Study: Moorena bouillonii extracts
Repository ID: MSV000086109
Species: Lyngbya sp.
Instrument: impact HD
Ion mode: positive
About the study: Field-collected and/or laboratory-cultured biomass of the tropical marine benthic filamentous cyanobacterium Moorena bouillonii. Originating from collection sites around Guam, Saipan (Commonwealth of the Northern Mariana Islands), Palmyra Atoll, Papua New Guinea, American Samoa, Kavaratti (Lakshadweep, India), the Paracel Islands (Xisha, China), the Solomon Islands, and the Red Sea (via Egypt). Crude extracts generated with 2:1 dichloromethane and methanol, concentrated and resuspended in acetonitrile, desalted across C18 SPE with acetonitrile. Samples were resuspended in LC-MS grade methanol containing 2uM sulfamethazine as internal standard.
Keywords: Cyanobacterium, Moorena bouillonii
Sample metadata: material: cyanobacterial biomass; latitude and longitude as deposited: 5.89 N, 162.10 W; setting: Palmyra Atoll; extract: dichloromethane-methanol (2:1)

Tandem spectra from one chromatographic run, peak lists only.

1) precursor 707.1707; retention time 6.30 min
strong (>30%): 707.171
medium (5-30%): 357.061 355.062 354.365 356.063 301.048 299.052 223.047 358.060 361.020 225.044 284.998 359.020 300.051 225.030
weak (<5%): 511.265 286.000 373.091 355.368 286.993 360.022 431.079

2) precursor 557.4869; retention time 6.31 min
strong (>30%): 279.181
medium (5-30%): 555.434 280.185 262.239 305.200 105.043
weak (<5%): 119.059 187.129 280.254 260.224 189.146 236.226 205.145 145.078 345.233 147.094 498.313 93.040 207.157 133.077 95.056 109.072

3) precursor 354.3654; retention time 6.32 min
strong (>30%): 354.365 284.284
medium (5-30%): 285.287
weak (<5%): 88.046 102.063 158.132 116.081 286.289

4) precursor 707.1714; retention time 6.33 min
strong (>30%): 707.170
medium (5-30%): 357.061 355.062 356.062 359.021 301.049 223.048 361.020 299.050 705.519 300.053 284.999 354.368 705.485 286.996 225.044 431.081
weak (<5%): 360.022 372.095 704.482 358.057 373.089

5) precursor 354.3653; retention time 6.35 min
strong (>30%): 354.365 284.283
medium (5-30%): 285.287
weak (<5%): 88.045 102.062 158.132 116.080

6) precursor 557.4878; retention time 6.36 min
strong (>30%): 279.182
medium (5-30%): 280.184 262.241 555.437 555.393 345.232
weak (<5%): 131.062 251.149 263.246 280.250 93.040 252.155 135.093 145.080 133.076 260.224 105.041 109.072 119.057 498.319 281.184

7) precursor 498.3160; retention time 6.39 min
strong (>30%): 498.317
medium (5-30%): 123.018 220.082 121.074 141.032 181.067 496.407 430.379 164.064 165.068 179.089 496.443 120.016 123.090 105.040 163.089 192.083 215.164 466.291 133.079
weak (<5%): 175.125 495.467

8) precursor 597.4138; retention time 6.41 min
strong (>30%): 597.412 279.180 341.200
medium (5-30%): 594.280 310.266 343.215 147.096 145.078 280.186 595.286 595.439 274.242
weak (<5%): 342.206 109.074 582.504 272.126 119.062 149.109 534.256 121.074 95.057 159.093

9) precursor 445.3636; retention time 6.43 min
strong (>30%): 139.052 165.034 165.070
medium (5-30%): 417.365 137.036 151.053 163.127 95.055 135.094 107.057 149.110 307.290 109.075 81.038 97.072 111.090 111.054 121.075 140.056 189.109 445.361 69.036

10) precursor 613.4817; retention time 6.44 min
strong (>30%): 613.481 335.249
medium (5-30%): 611.424 135.093 261.208 147.094 121.074 109.073 123.091 133.077 595.474 161.110 337.267 95.056 145.078 259.193 175.128 159.095 173.112 359.212 611.924 149.110

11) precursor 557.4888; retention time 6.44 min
strong (>30%): 279.181
medium (5-30%): 280.184 557.488 555.436
weak (<5%): 262.241

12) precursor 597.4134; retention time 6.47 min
strong (>30%): 597.412 279.180 341.201
medium (5-30%): 594.277 343.213 133.077 342.203 119.059 145.078 280.184 165.107 147.094 173.112 310.267 109.073 105.041 175.130 595.282 169.080 197.112 595.446 171.096

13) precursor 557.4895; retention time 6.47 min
strong (>30%): 279.181
medium (5-30%): 280.185 557.489 555.440 262.239
weak (<5%): 555.399 95.057 133.076

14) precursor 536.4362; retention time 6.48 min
strong (>30%): 171.096 145.078 444.371 119.059 157.079 159.096 133.077 197.114 175.128 185.113 121.075 105.042 147.094 161.111 177.145 173.112 267.197 183.097 209.115 211.131 199.130 95.056

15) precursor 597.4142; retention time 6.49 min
strong (>30%): 597.413 279.181 343.216 594.278 341.199
medium (5-30%): 145.077 159.096 119.058 133.076 165.108 95.056 147.093 107.058 93.040 121.075 123.091 209.116 173.113 151.089 109.073 595.282 105.042

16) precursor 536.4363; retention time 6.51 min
strong (>30%): 444.370 119.059 157.079 145.078 159.095 171.096 133.077 185.113 147.094 175.128 177.144 105.042 121.075 197.114 161.111 209.116 183.097 169.081 107.058 199.130 173.112 187.129

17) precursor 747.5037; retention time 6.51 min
strong (>30%): 747.504
medium (5-30%): 469.274 519.291
weak (<5%): 744.739 470.276 745.742 520.295 285.230 745.492 313.264 211.188 447.292 471.282 745.542 335.248 337.264 336.252 286.232 585.446 495.287

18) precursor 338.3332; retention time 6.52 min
strong (>30%): 256.248 83.055 163.128 97.072 135.093 109.074 100.047 93.040 95.057 121.075 338.329 149.110 111.054 296.320 86.030 111.089 114.065 107.058 69.035
medium (5-30%): 153.105 139.087 74.064

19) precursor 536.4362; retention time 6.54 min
strong (>30%): 119.059 444.370 157.080 171.096 121.075 145.078 159.095 133.077 105.042 197.115 185.113 175.128 147.094 161.111 183.097 209.116 177.144 211.131 173.112 95.056 445.374 267.198

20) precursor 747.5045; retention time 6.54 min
strong (>30%): 747.504
medium (5-30%): 469.274 519.292
weak (<5%): 470.277 285.232 744.741 520.294 745.743 286.235 211.189 335.249 447.291 471.278 336.257 313.263 745.515

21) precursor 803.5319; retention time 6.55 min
strong (>30%): 803.530 497.306
medium (5-30%): 498.307 747.505
weak (<5%): 801.515 313.265 547.286 748.509 499.309 314.267 315.270 329.200 515.258 185.023 800.543 749.505 239.221 548.285 121.077

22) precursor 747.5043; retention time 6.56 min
strong (>30%): 747.503
medium (5-30%): 469.274 519.291
weak (<5%): 470.276 285.231 520.295 744.740 745.746 335.250 211.189 286.233 447.292 185.022 471.277 313.265 96.999

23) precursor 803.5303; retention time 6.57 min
strong (>30%): 803.530
medium (5-30%): 497.307 498.310 747.503
weak (<5%): 313.264 547.287 314.267 748.506 499.313 801.512 515.262 239.223 329.197 800.546 475.320 548.290 469.275 315.272

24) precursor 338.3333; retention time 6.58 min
strong (>30%): 167.972
medium (5-30%): 97.072 256.251 95.057 338.329 109.074 100.047 168.975 149.109 135.095 121.075 83.054 169.971 93.040 111.052 69.036 153.103 81.039 336.173 142.102 156.117 191.164

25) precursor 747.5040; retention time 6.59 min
strong (>30%): 747.504
medium (5-30%): 469.274 519.291
weak (<5%): 470.279 285.231 744.740 520.296 745.741 211.189 447.295 286.233 471.278 243.070 313.264 335.249 185.023 336.253 127.014

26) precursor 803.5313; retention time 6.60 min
strong (>30%): 803.531
medium (5-30%): 497.306 498.311
weak (<5%): 313.265 547.286 314.268 747.504 499.314 239.224 515.257 475.322 315.269 329.199 548.291 748.511 243.072

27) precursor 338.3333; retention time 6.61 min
strong (>30%): 167.973
medium (5-30%): 256.250 338.333 168.977 149.110 135.092 95.057 97.073 83.055 336.171 169.969 121.075 69.036 114.065
weak (<5%): 100.047 153.105 111.054 107.056 96.053 93.040 88.045 303.292

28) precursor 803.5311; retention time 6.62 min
strong (>30%): 803.531 497.306
medium (5-30%): 498.310
weak (<5%): 313.264 547.286 314.269 499.312 515.262 239.223 548.290 329.201 475.323 747.503

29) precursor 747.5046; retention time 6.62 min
strong (>30%): 747.504
medium (5-30%): 469.274 519.290
weak (<5%): 470.277 744.741 520.294 285.231 745.751 313.264 335.250 447.292 471.278 211.188 243.068 745.519 286.235 314.268

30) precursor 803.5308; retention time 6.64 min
strong (>30%): 803.530 497.305
medium (5-30%): 498.309
weak (<5%): 313.264 547.286 314.267 499.309 747.501 515.258 548.291 329.202 239.222 475.321 800.532 243.069

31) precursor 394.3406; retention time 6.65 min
strong (>30%): 394.341
medium (5-30%): 134.072
weak (<5%): 323.250 322.243 135.076

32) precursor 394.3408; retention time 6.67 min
strong (>30%): 394.341
medium (5-30%): 134.072
weak (<5%): 323.251 322.243 135.076 324.255

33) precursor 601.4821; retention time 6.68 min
strong (>30%): 599.427 145.078 131.061 133.077 279.183 343.215 119.059 93.040
medium (5-30%): 173.113 117.043 159.095 135.093 91.024 105.042 215.162 107.057 355.278 121.075 79.023 147.094 165.106 161.112

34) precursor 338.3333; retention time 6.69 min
strong (>30%): 167.973
medium (5-30%): 256.249 135.092 168.975 169.969 338.334 95.056 93.040 83.053 97.071 107.058 336.176 114.064 121.076 69.036 109.074 97.035
weak (<5%): 149.108 111.056 303.294 139.088 85.070

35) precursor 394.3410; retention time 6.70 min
strong (>30%): 394.341
medium (5-30%): 134.072
weak (<5%): 323.251 322.244 135.076 324.255

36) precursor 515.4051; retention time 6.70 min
strong (>30%): 193.102
medium (5-30%): 237.095 194.105 515.407
weak (<5%): 238.100

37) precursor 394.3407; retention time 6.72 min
strong (>30%): 394.341
medium (5-30%): 134.072
weak (<5%): 323.251 322.244 135.076 324.255

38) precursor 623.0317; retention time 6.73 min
strong (>30%): 623.032 540.004 477.986
medium (5-30%): 558.015 475.991 393.965 455.984 415.967 413.971 331.946 541.005 351.952 289.931
weak (<5%): 457.979 478.982

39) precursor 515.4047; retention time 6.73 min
strong (>30%): 193.102
medium (5-30%): 237.095 194.105
weak (<5%): 515.403 238.097

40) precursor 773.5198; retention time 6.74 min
strong (>30%): 773.519
medium (5-30%): 497.305 495.290 355.063
weak (<5%): 517.275 299.050 498.308 359.021 371.093 519.288 337.265 313.264 429.086 771.502 223.046 496.295 284.998 520.290 335.248 771.592 518.274 356.066

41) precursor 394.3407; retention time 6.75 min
strong (>30%): 394.341
medium (5-30%): 134.072
weak (<5%): 323.251 322.243 135.076 324.255

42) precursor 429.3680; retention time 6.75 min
strong (>30%): 165.070
medium (5-30%): 163.091 177.071 191.088 205.105 429.367 149.074 166.074 219.122 175.092
weak (<5%): 137.073 233.139 201.110 187.093 173.113 159.095 177.107 135.057 139.052 189.110 173.074 303.222

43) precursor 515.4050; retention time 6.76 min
strong (>30%): 193.102
medium (5-30%): 237.095 194.105
weak (<5%): 515.403

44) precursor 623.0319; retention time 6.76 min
strong (>30%): 623.031 540.004 477.986
medium (5-30%): 558.015 393.964 475.990 455.983 413.971 415.967 331.945 541.007 351.953 457.980 289.932
weak (<5%): 353.947 559.019 291.927 269.925 329.949 395.960 373.956 287.937

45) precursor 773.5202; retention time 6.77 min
strong (>30%): 773.519
medium (5-30%): 497.304 355.061 517.275
weak (<5%): 299.051 498.310 359.021 371.093 313.262 223.047 495.290 518.275 429.082 356.061 284.997 341.010 771.505 372.092 225.027 297.072 445.110 335.245

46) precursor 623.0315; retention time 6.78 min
strong (>30%): 623.032 540.004 477.986
medium (5-30%): 558.016 475.991 393.965 455.983 415.968 413.971 331.945 541.008 351.952 289.932
weak (<5%): 457.980 373.959 478.982 291.927

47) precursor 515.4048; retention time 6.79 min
strong (>30%): 193.101
medium (5-30%): 237.095 194.105
weak (<5%): 235.078 515.405 238.097

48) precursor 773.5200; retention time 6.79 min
strong (>30%): 773.519
medium (5-30%): 497.306 355.062 517.275
weak (<5%): 498.310 299.051 359.020 371.094 223.048 313.261 284.998 429.084 518.278 356.062 445.116 239.224 314.267 225.027 297.070 281.037 475.325 499.312

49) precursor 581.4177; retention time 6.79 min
strong (>30%): 279.181
medium (5-30%): 280.184 325.203 310.265 581.418
weak (<5%): 145.078 328.275 105.042 133.077 566.514 296.248 548.502 326.208 292.254 95.057 147.094 109.073

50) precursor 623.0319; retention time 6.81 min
strong (>30%): 623.032 540.004
medium (5-30%): 477.986 558.015 475.990 393.965 455.983 415.967 413.972 541.007 331.945 351.952 289.933
weak (<5%): 457.979 353.947 269.926

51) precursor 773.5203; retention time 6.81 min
strong (>30%): 773.520
medium (5-30%): 497.306 355.062 517.275
weak (<5%): 498.309 371.094 299.051 359.020 223.047 313.263 356.064 429.084 284.998 518.278 341.010 239.221 499.312 300.050 281.040 297.074 225.029 167.034

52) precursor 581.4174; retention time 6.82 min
strong (>30%): 279.181
medium (5-30%): 280.185 325.205 310.265 581.417
weak (<5%): 326.207 278.236 296.249 566.513 119.060 292.254 548.500 165.107

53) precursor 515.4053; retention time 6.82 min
strong (>30%): 235.079 193.101
medium (5-30%): 515.401 165.070 194.107 279.183 236.084 237.094 513.431 189.147 123.016 207.158 513.384 285.231 513.278 197.063 119.057 325.153 255.106 109.074 167.034 95.057

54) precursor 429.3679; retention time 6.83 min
strong (>30%): 165.070
medium (5-30%): 163.090 177.072 205.105 191.088 149.074 429.368 166.074 219.122 175.092 137.073
weak (<5%): 233.138 187.093 135.056 201.110 159.095 177.107 178.075 192.091 95.056 289.205 107.058

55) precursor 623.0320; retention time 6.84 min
strong (>30%): 623.031 540.004 477.987
medium (5-30%): 558.016 475.990 393.964 455.983 413.971 415.966 541.007 331.944 351.952 457.981
weak (<5%): 353.948 289.932 291.928 287.936 290.917 373.957 269.924

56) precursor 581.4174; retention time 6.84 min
strong (>30%): 279.181
medium (5-30%): 280.184 325.204
weak (<5%): 310.264 581.416 165.107 281.185 133.076

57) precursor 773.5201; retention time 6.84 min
strong (>30%): 773.520
medium (5-30%): 497.306 517.276
weak (<5%): 498.309 313.262 355.062 518.276 499.309 475.322 239.222 127.014 771.565 91.009 243.070 359.019 285.001 299.052 314.266 223.046 771.762

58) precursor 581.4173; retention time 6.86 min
strong (>30%): 279.181
medium (5-30%): 280.185 325.204 310.265 581.421
weak (<5%): 296.247 237.065 133.077 165.107 548.507 145.078 278.234

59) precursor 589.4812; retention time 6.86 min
strong (>30%): 313.264
medium (5-30%): 314.269 259.192 333.232 161.112 241.182 147.095 135.093 587.485 175.127 121.075 257.233 159.095 109.073 95.056 586.479 133.076 334.237
weak (<5%): 173.110 533.250 81.039 571.470

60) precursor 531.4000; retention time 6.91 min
strong (>30%): 191.086 531.401
medium (5-30%): 209.098 279.181 253.090 192.089 119.060 145.078 171.097 133.077 105.041 159.095 157.080 121.075 147.095 197.116 444.372 161.111 175.129 177.144 211.131 173.113

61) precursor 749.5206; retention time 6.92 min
strong (>30%): 749.520
medium (5-30%): 313.263 469.274 521.304 747.454
weak (<5%): 470.281 746.751 495.292 747.756 285.231 333.234 314.269 535.267 745.742 571.469 259.190 522.308 211.187 747.600 147.095 746.536 91.010

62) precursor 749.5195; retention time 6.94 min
strong (>30%): 749.520
medium (5-30%): 469.274 521.307 313.263
weak (<5%): 470.278 747.449 285.231 746.746 522.310 211.190 747.526 337.266 745.745 109.074 495.287 747.756 535.269 447.292 314.265 333.233 471.277 683.461

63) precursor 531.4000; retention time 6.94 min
strong (>30%): 191.086
medium (5-30%): 531.400 209.099 253.091 192.090 279.181 145.077 133.076 237.065 444.371 171.098 121.075 105.043 159.096 197.115 119.059
weak (<5%): 185.113 147.094 183.098 157.079 173.112 95.056
